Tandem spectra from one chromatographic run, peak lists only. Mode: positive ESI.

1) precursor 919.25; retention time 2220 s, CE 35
strong (>30%): 757.15 303.06
medium (5-30%): 838.09 756.55 465.16 302.25

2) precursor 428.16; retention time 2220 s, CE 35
strong (>30%): 299.05 290.08 272.00 205.90
medium (5-30%): 419.14 418.40 411.22 410.03 353.00 325.10 280.91 264.00 254.09 252.98 195.84 177.91 145.94
weak (<5%): 281.76 221.99

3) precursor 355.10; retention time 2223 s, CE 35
strong (>30%): 164.90 163.91 162.93
medium (5-30%): 144.88

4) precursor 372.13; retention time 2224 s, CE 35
strong (>30%): 372.24 363.83 354.49 353.74 345.36 343.38 223.39
medium (5-30%): 326.10 138.74

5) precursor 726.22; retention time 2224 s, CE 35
strong (>30%): 713.40 708.94 675.93 640.23
medium (5-30%): 714.44 711.34 707.95 690.64 671.43 618.69 598.84 575.58 569.14 563.37 549.18 526.23 517.15
weak (<5%): 710.49 645.58 579.40 498.07 434.05 413.95 355.03 296.03

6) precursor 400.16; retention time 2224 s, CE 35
strong (>30%): 355.01
medium (5-30%): 162.94

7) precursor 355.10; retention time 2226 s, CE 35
strong (>30%): 164.97 163.97 162.94

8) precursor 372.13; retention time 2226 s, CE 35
strong (>30%): 363.13 357.80 330.18 326.15 273.97
medium (5-30%): 354.31 344.94 328.96 317.27 281.83 262.08

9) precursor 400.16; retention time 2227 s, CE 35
strong (>30%): 354.96
medium (5-30%): 162.96

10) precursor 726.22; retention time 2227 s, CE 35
strong (>30%): 713.43 709.01
medium (5-30%): 714.46 711.25 707.82 706.94 691.11 675.73 640.23 526.26 517.06 516.40
weak (<5%): 695.45 650.81 510.18

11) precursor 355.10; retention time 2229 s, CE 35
strong (>30%): 162.89

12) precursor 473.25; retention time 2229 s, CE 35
strong (>30%): 310.18 222.04
medium (5-30%): 456.26 455.24 454.27 311.17 294.19 293.11 239.06 234.06 223.06 164.96
weak (<5%): 336.16

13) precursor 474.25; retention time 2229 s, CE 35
strong (>30%): 311.25 223.05 222.08
medium (5-30%): 457.28 456.27 455.36 312.22 310.23 295.21 294.19 293.21 240.15 239.14 235.09 234.07 224.16 164.99

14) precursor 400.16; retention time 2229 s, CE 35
strong (>30%): 355.01
medium (5-30%): 162.93

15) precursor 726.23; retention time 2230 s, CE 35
strong (>30%): 708.85
medium (5-30%): 713.37 709.92 707.65 706.76 691.19 548.95 517.05 515.83
weak (<5%): 675.71

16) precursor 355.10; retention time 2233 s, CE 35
strong (>30%): 162.90

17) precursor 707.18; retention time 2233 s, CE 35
strong (>30%): 515.19 323.07
medium (5-30%): 689.14 688.31 514.56 496.99 486.88 341.04 295.18
weak (<5%): 469.07

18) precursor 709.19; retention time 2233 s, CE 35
strong (>30%): 517.00
medium (5-30%): 691.13 406.99
weak (<5%): 323.21

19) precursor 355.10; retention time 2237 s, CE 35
strong (>30%): 162.96

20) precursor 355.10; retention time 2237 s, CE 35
strong (>30%): 163.91 162.91

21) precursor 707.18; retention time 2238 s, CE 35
strong (>30%): 515.08 323.08
medium (5-30%): 689.16 514.48 496.97 486.75 295.03
weak (<5%): 340.99

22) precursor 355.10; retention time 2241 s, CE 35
strong (>30%): 164.00 162.92
weak (<5%): 145.79

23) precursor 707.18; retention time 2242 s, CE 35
strong (>30%): 515.02 323.05
medium (5-30%): 689.24 688.56 497.12 341.16 295.04

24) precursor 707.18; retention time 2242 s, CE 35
strong (>30%): 517.22
medium (5-30%): 691.04 516.58 407.08 324.16 323.04
weak (<5%): 690.44 325.08

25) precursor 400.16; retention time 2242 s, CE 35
strong (>30%): 355.98
medium (5-30%): 355.15 163.96
weak (<5%): 162.93

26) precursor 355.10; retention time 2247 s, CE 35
strong (>30%): 163.92 162.94
weak (<5%): 145.94

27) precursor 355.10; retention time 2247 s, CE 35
strong (>30%): 164.90 163.95 162.97

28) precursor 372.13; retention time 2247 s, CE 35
strong (>30%): 355.17 354.36 327.08 310.33 216.03
medium (5-30%): 363.19 361.33 356.11 344.27 336.19 325.94 317.20 309.26 289.25 285.73 266.22 258.97 243.11 235.75 225.55 214.97 210.26
weak (<5%): 318.37 291.04 277.00 221.92

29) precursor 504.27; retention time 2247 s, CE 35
strong (>30%): 487.25 252.06 222.02
medium (5-30%): 486.29 266.21 165.02
weak (<5%): 293.20 283.12 152.99

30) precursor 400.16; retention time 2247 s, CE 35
strong (>30%): 355.95
medium (5-30%): 355.19 163.97 162.90

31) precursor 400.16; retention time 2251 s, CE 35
strong (>30%): 354.89
medium (5-30%): 162.93

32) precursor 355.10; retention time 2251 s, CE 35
strong (>30%): 164.89 163.94 162.94
weak (<5%): 144.94

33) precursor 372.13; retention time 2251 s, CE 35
strong (>30%): 354.67 336.12 216.07 133.71
medium (5-30%): 364.96 364.11 362.70 355.39 353.72 345.17 344.13 339.19 334.76 327.48 326.06 316.76 310.14 309.09 242.92 227.15 226.42 220.18 216.95 197.68 195.67 178.08 177.00 146.10

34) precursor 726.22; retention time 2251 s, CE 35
strong (>30%): 709.12 708.51 707.73 549.10 413.14 300.13 228.99
medium (5-30%): 705.36 702.28 691.11 681.21 668.79 662.26 647.79 624.26 595.09 593.74 567.29 563.39 534.83 516.96 515.64 414.27 408.19 386.08 385.23 301.04 251.05

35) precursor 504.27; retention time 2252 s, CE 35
strong (>30%): 487.28 252.03 222.09
medium (5-30%): 486.30 283.15 266.09 164.93 153.00
weak (<5%): 293.17 236.12

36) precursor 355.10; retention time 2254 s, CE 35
strong (>30%): 164.99 163.95 162.91
weak (<5%): 144.93

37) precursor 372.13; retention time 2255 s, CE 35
strong (>30%): 362.61 355.07 354.13 328.13 310.30 283.46 221.15 178.00 176.96 133.98 132.97
medium (5-30%): 345.29 344.30 343.22 339.30 335.84 309.00 300.93 300.00 276.03 243.14 242.12 240.10 224.94 222.16 218.98 202.06 148.09

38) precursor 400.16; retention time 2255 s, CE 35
strong (>30%): 355.02
medium (5-30%): 162.87

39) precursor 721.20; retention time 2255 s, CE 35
strong (>30%): 703.30 529.08
medium (5-30%): 702.55 674.98 528.28 511.17 483.27 377.07 355.07 337.24 309.15
weak (<5%): 472.39 327.12

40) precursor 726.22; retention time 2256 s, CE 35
strong (>30%): 709.20 708.17 549.13
medium (5-30%): 716.45 707.41 704.72 682.45 673.80 666.31 662.01 644.67 581.43 564.32 553.09 550.20 535.02 533.30 517.20 516.35 514.87 453.06 414.23 413.02 408.83 385.30 372.38 300.10 228.83

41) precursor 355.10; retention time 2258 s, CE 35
strong (>30%): 162.92

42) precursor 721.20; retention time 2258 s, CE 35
strong (>30%): 703.14 675.12 529.06 337.14
medium (5-30%): 702.44 528.17 487.23 483.25 377.29 355.10 327.06 313.09 309.14

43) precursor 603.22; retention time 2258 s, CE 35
strong (>30%): 586.21 585.22 557.26 411.13 323.10 297.05
medium (5-30%): 497.11 429.33 341.03 249.12
weak (<5%): 250.25

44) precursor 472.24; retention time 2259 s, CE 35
strong (>30%): 222.04
medium (5-30%): 457.29 456.34 310.26 236.15 223.04 164.87

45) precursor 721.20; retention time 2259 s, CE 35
strong (>30%): 512.97 339.10
medium (5-30%): 704.19 703.07 529.03 512.20 321.07
weak (<5%): 530.17 483.24 337.13

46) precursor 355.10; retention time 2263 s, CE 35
strong (>30%): 162.91

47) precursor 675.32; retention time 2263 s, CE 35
strong (>30%): 528.09
medium (5-30%): 657.08 429.06

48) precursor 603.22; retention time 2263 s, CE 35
strong (>30%): 585.20 411.13 297.05
medium (5-30%): 586.29 557.31 429.18 341.06 323.00 251.17 250.06 249.10
weak (<5%): 497.13 394.20

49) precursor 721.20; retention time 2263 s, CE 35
strong (>30%): 675.03 529.11
medium (5-30%): 703.27 528.09 483.19 377.11 355.11 337.04 309.11
weak (<5%): 702.34 676.11

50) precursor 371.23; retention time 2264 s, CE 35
strong (>30%): 327.16 283.17 176.94 132.89
medium (5-30%): 353.17 309.16 265.03 242.04 239.09 220.94
weak (<5%): 308.07

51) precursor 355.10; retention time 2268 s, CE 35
strong (>30%): 162.91

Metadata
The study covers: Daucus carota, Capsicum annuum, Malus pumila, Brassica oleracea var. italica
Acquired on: LTQ-FT (Thermo Fisher Scientific)
This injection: tissue: fruit; organism: Solanum melongena; isolate: KDRI2022_SE62_KP006
Dataset: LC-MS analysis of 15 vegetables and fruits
